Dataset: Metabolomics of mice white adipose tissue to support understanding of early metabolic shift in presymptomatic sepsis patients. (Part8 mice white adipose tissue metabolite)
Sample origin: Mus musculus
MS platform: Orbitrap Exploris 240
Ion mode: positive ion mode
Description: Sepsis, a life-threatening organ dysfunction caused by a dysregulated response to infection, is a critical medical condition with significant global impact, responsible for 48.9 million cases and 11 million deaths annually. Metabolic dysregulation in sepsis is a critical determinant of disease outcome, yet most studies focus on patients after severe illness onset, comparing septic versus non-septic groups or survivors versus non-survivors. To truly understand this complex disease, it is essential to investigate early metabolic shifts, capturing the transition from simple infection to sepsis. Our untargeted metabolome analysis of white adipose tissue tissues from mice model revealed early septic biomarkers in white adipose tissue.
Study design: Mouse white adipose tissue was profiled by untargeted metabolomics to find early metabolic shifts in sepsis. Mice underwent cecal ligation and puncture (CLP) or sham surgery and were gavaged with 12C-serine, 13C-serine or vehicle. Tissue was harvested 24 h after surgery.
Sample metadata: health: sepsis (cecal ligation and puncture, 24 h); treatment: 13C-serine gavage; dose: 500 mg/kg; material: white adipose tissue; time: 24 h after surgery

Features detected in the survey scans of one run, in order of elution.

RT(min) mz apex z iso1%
1.93 216.098 9.7e4 - -
1.94 318.792 7.0e4 - -
1.95 132.958 3.1e5 - -
1.95 104.963 7.9e4 - -
1.96 180.087 7.9e5 1 9
1.96 145.050 7.9e5 1 9
1.96 411.147 4.1e5 - -
1.96 85.028 3.8e5 - -
1.96 163.060 3.5e5 - -
1.96 195.086 1.8e5 - -
1.96 233.042 1.7e5 - -
1.96 127.039 1.7e5 - -
1.96 146.118 1.3e5 1 9
1.96 97.028 1.2e5 - -
1.96 295.011 1.0e5 - -
1.97 81.053 7.2e5 - -
2.01 130.086 2.8e5 1 5
2.03 88.076 2.5e5 - -
2.03 114.066 7.5e4 - -
2.08 189.073 2.3e5 - -
2.08 150.969 1.6e5 - -
2.10 190.964 5.6e5 1 4
2.10 308.899 1.9e5 1 10
2.10 162.969 1.4e5 - -
2.10 144.958 1.3e5 - -
2.10 307.915 9.5e4 - -
2.12 361.219 8.4e4 - -
2.14 101.060 6.4e5 1 3
2.16 246.145 1.2e5 - -
2.17 189.123 1.5e5 - -
2.23 141.959 2.2e5 - -
2.23 256.082 1.1e5 - -
2.23 159.969 1.1e5 - -
2.23 113.964 7.4e4 - -
2.24 185.185 9.2e4 - -
2.24 124.039 8.6e4 - -
2.28 89.964 7.4e5 - -
2.28 158.118 3.7e5 1 8
2.28 79.956 1.4e5 - -
2.28 186.112 8.6e4 - -
2.33 133.032 4.0e5 1 6
2.33 104.053 2.7e5 - -
2.37 132.102 1.0e5 - -
2.43 88.076 2.5e5 - -
2.43 462.825 1.5e5 1 21
2.45 145.049 4.2e5 1 7
2.45 85.028 3.6e5 - -
2.45 74.096 2.4e5 1 6
2.45 205.121 1.5e5 - -
2.45 141.066 8.5e4 - -
2.49 85.028 2.6e5 - -
2.50 113.035 1.1e5 - -
2.50 192.159 7.1e4 - -
2.51 114.091 2.7e5 - -
2.52 118.086 9.0e5 - -
2.62 84.044 4.1e5 1 5
2.66 86.096 2.3e5 1 6
2.67 116.071 2.4e5 1 7
2.67 172.097 7.2e4 - -
2.74 229.155 1.1e5 1 13
2.81 124.039 6.0e5 1 7
2.82 146.092 3.8e5 1 5
2.82 88.076 2.5e5 - -
2.88 118.086 9.4e5 - -
2.88 96.982 7.1e4 - -
2.92 192.159 1.4e5 - -
2.99 118.086 9.0e5 - -
3.09 189.123 7.2e4 - -
3.10 204.087 6.8e5 1 9
3.10 186.076 3.0e5 1 11
3.10 236.113 1.7e5 1 12
3.10 168.066 1.4e5 1 11
3.10 258.095 1.1e5 - -
3.11 138.055 1.4e5 - -
3.23 318.792 8.1e4 - -
3.30 118.086 8.8e5 - -
3.33 139.050 6.6e5 1 6
3.34 244.093 8.7e5 1 11
3.43 281.899 1.0e5 - -
3.49 484.828 1.2e5 - -
3.55 263.889 3.0e5 - -
3.56 107.070 3.5e5 1 4
3.56 89.060 2.0e5 - -
3.56 124.097 8.2e4 - -
3.59 118.086 9.0e5 - -
3.61 264.873 3.5e5 - -
3.63 282.883 1.4e5 - -
3.68 90.948 7.9e4 - -
3.69 135.969 4.3e5 - -
3.78 89.964 8.2e5 - -
3.78 176.972 2.3e5 - -
3.79 137.970 7.8e4 - -
3.83 132.102 8.8e5 1 7
3.83 86.096 8.2e5 1 5
3.84 116.107 6.1e5 1 6
3.86 114.055 1.3e5 - -
3.89 218.139 1.2e5 1 11
3.89 134.961 9.2e4 - -
3.91 118.086 9.3e5 - -
3.94 136.953 8.4e4 - -
3.94 252.897 7.8e4 - -
3.99 97.162 2.9e5 - -
4.01 360.025 8.1e4 - -
4.02 242.089 7.0e5 1 8
4.02 477.391 3.0e5 - -
4.02 478.397 1.6e5 1 21
4.02 383.247 1.4e5 1 17
4.02 532.317 1.2e5 2 58
4.02 287.087 9.5e4 - -
4.02 359.041 8.1e4 - -
4.03 73.969 3.5e5 - -
4.03 337.241 1.5e5 1 13
4.03 382.239 1.2e5 - -
4.03 164.147 1.1e5 - -
4.03 476.384 9.6e4 - -
4.03 531.815 8.9e4 - -
4.03 618.548 8.6e4 1 33
4.03 813.624 8.4e4 1 47
4.03 143.162 7.7e4 - -
4.04 88.076 2.1e5 - -
4.04 241.083 1.2e5 - -
4.06 140.152 3.3e5 - -
4.06 94.147 1.8e5 - -
4.10 150.055 2.0e5 - -
4.11 89.964 7.5e5 - -
4.11 88.076 2.1e5 - -
4.11 168.066 2.0e5 1 10
4.14 252.144 1.0e5 1 11
4.14 79.956 8.8e4 - -
4.16 163.940 9.9e4 - -
4.17 162.956 2.3e5 - -
4.19 232.027 1.7e5 1 9
4.21 74.096 3.4e5 - -
4.22 484.828 9.8e4 - -
4.23 89.964 5.6e5 - -
4.23 88.076 2.4e5 - -
4.23 462.825 8.9e4 1 18
4.23 103.050 8.5e4 - -
4.25 74.096 4.3e5 1 7
4.26 118.966 2.0e5 - -
4.26 254.139 1.3e5 1 14
4.28 273.084 8.2e5 1 16
4.28 335.006 6.9e5 1 12
4.28 138.043 4.4e5 1 6
4.28 90.055 3.3e5 - -
4.28 295.066 2.4e5 - -
4.28 175.002 2.3e5 1 10
4.28 146.118 2.2e5 - -
4.28 148.977 1.9e5 - -
4.28 132.066 1.6e5 - -
4.28 140.056 1.5e5 - -
4.28 114.055 9.2e4 - -
4.28 121.954 8.0e4 - -
4.28 236.971 7.9e4 - -
4.29 119.959 1.7e5 - -
4.31 225.126 1.3e5 - -
4.32 215.994 2.1e5 - -
4.32 84.044 1.8e5 - -
4.32 217.992 1.0e5 - -
4.32 216.978 7.6e4 - -
4.34 181.026 2.2e5 - -
4.36 189.073 5.5e5 1 6
4.38 167.091 7.1e5 - -
4.38 152.107 5.0e5 1 11
4.38 139.050 4.7e5 - -
4.38 146.118 4.3e5 1 9
4.38 121.040 3.2e5 - -
4.38 83.060 9.5e4 - -
4.38 79.956 7.4e4 - -
4.38 119.070 7.1e4 - -
4.39 262.128 3.6e5 - -
4.39 208.072 1.5e5 - -
4.39 228.098 1.5e5 - -
4.39 248.064 1.1e5 - -
4.39 200.128 1.1e5 - -
4.39 75.044 9.9e4 - -
4.39 250.080 9.5e4 - -
4.39 206.048 7.1e4 - -
4.40 403.230 4.0e5 1 15
4.40 264.101 9.7e4 - -
4.41 165.055 9.3e5 1 9
4.41 136.076 4.5e5 1 5
4.41 123.044 1.1e5 - -
4.41 282.006 1.0e5 - -
4.41 147.044 1.0e5 - -
4.43 338.182 1.9e5 - -
4.46 221.096 1.6e5 - -
4.46 176.128 1.2e5 - -
4.46 239.248 9.8e4 - -
4.47 258.108 2.0e5 - -
4.47 126.066 1.3e5 - -
4.47 219.134 9.9e4 - -
4.47 484.828 8.4e4 - -
4.47 431.819 8.0e4 - -
4.49 204.087 5.8e5 1 9
4.49 236.113 4.0e5 - -
4.49 186.076 2.3e5 - -
4.49 258.095 9.3e4 - -
4.49 126.055 8.6e4 - -
4.50 74.060 4.3e5 - -
